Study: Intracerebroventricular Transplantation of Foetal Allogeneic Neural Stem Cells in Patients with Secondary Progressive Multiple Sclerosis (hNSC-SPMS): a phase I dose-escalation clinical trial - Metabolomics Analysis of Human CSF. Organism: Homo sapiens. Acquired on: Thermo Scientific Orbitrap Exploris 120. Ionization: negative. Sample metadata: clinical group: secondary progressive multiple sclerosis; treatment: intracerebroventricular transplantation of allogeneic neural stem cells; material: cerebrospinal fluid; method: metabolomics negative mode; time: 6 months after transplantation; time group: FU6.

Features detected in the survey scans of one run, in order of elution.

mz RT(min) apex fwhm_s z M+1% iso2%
149.010 1.80 3.3e5 1 - - -
168.020 1.80 3.2e5 1 - - -
178.067 1.80 3.0e5 1 2 14 -
213.026 1.80 2.6e5 1 - - -
174.955 1.80 1.1e5 45 - - -
191.056 1.80 7.8e4 2 - - -
150.989 1.80 6.7e4 1 - - -
168.989 1.80 9.7e5 1 - - -
159.103 1.80 5.8e5 1 - - -
212.979 1.80 4.5e5 1 - - -
186.056 1.80 3.4e5 1 - - -
107.038 1.80 3.2e5 1 - - -
215.129 1.80 2.3e5 1 - - -
183.005 1.80 1.2e5 1 - - -
169.087 1.80 1.2e5 2 - - -
287.150 1.80 9.6e4 1 - - -
221.082 1.81 1.2e6 1 - - -
183.103 1.81 3.8e5 1 1 11 -
185.075 1.81 3.4e5 1 - - -
165.056 1.81 1.7e5 1 - - -
213.113 1.81 7.6e4 2 - - -
275.150 1.81 7.4e4 1 - - -
214.145 1.81 3.4e5 1 - - -
192.083 1.81 2.8e5 1 - - -
162.020 1.81 1.2e5 1 - - -
205.072 1.82 1.7e5 1 - - -
239.129 1.82 1.4e5 1 - - -
417.213 1.82 1.3e5 1 - - -
257.139 1.82 9.0e4 4 - - -
301.166 1.82 4.0e5 1 - - -
245.139 1.82 2.5e5 1 - - -
227.129 1.82 1.3e5 3 - - -
180.067 1.82 9.2e4 1 - - -
269.139 1.82 8.9e4 2 - - -
193.090 1.82 7.6e4 2 - - -
171.103 1.82 1.5e6 2 1 10 -
225.008 1.82 1.4e6 1 - - -
253.145 1.82 6.7e5 1 - - -
241.073 1.82 5.6e5 1 - - -
149.061 1.82 4.2e5 1 - - -
229.145 1.82 4.0e5 1 - - -
115.076 1.82 3.9e5 3 - - -
278.995 1.82 3.8e5 1 - - -
173.118 1.82 2.7e5 2 - - -
148.040 1.82 2.7e5 1 - - -
359.171 1.82 1.7e5 1 - - -
289.166 1.82 9.0e4 1 - - -
443.171 1.82 6.8e4 1 - - -
431.229 1.83 6.9e5 1 - - -
249.078 1.83 4.6e5 1 - - -
497.168 1.83 4.5e5 1 - - -
519.149 1.83 1.4e5 1 - - -
153.103 1.83 9.9e4 1 - - -
228.160 1.83 8.7e5 1 - - -
255.088 1.83 5.8e5 1 - - -
162.046 1.83 3.6e5 1 - - -
180.056 1.83 3.4e5 1 - - -
163.025 1.83 2.8e5 1 - - -
225.113 1.83 2.1e5 1 - - -
241.145 1.83 1.9e5 2 - - -
197.118 1.83 1.1e5 2 - - -
207.103 1.83 1.0e5 2 - - -
136.863 1.83 9.5e4 1 - - -
146.035 1.83 9.0e4 63 - - -
315.181 1.84 1.3e6 1 1 19 -
215.033 1.84 1.7e5 1 - - -
185.082 1.84 1.6e5 2 - - -
235.101 1.84 1.0e5 2 - - -
303.145 1.84 9.9e4 2 - - -
207.051 1.84 9.8e4 1 - - -
301.006 1.84 8.1e4 1 - - -
239.023 1.84 7.8e4 1 - - -
262.096 1.84 1.2e5 1 - - -
157.069 1.84 1.1e5 3 - - -
219.088 1.84 9.6e4 2 - - -
277.075 1.84 7.8e4 3 - - -
82.954 1.84 7.5e4 11 - - -
508.122 1.84 6.8e4 5 - - -
243.160 1.85 1.3e6 1 1 15 -
285.134 1.85 8.5e5 1 1 15 -
228.041 1.85 7.1e5 1 - - -
94.981 1.85 1.8e5 1 - - -
175.080 1.85 1.6e5 4 - - -
211.061 1.85 1.4e5 1 - - -
73.030 1.85 1.3e5 75 - - -
209.082 1.85 9.8e4 2 - - -
113.024 1.85 8.9e4 18 - - -
300.044 1.85 2.8e5 4 - - -
255.160 1.85 1.7e5 2 - - -
237.044 1.85 1.5e5 2 - - -
321.068 1.85 1.4e5 5 - - -
93.001 1.85 1.1e5 2 - - -
163.077 1.85 7.8e4 2 - - -
231.088 1.85 7.3e4 3 - - -
287.080 1.86 3.2e5 5 - - -
249.153 1.86 1.9e5 1 - - -
225.124 1.86 1.9e5 1 - - -
201.113 1.86 1.6e5 1 - - -
115.040 1.86 1.5e5 41 - - -
278.055 1.86 1.1e5 6 - - -
